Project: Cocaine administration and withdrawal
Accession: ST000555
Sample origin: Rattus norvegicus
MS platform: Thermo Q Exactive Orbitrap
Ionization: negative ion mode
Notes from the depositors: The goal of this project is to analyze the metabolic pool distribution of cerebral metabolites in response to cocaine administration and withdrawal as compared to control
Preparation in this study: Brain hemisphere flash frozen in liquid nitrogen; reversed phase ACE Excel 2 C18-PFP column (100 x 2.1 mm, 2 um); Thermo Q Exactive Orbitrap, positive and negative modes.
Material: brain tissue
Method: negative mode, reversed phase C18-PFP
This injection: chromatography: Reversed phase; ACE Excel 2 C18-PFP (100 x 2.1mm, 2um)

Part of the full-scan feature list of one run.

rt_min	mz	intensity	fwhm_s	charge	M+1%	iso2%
6.29	612.8	9.5e3	4	-	-	-
6.29	436.9	7.8e3	5	-	-	-
6.29	312.7	6.6e3	3	-	-	-
6.29	389.8	6.3e3	4	-	-	-
6.30	370.8	1.2e4	5	-	-	-
6.30	167.0	1.2e4	6	1	11	-
6.30	295.0	6.4e3	5	-	-	-
6.30	498.6	6.3e3	4	-	-	-
6.30	416.9	6.1e3	5	-	-	-
6.30	348.8	5.4e3	2	-	-	-
6.31	440.5	1.9e4	5	1	12	10
6.31	188.9	1.2e4	5	-	-	-
6.31	228.9	1.2e4	5	-	-	-
6.31	144.9	8.7e3	6	-	-	-
6.32	440.0	7.6e3	5	-	-	-
6.32	334.3	7.0e3	9	-	-	-
6.34	350.7	6.9e3	4	-	-	-
6.36	267.0	5.0e3	7	-	-	-
6.44	254.5	5.0e3	7	-	-	-
7.37	772.9	5.9e3	4	-	-	-
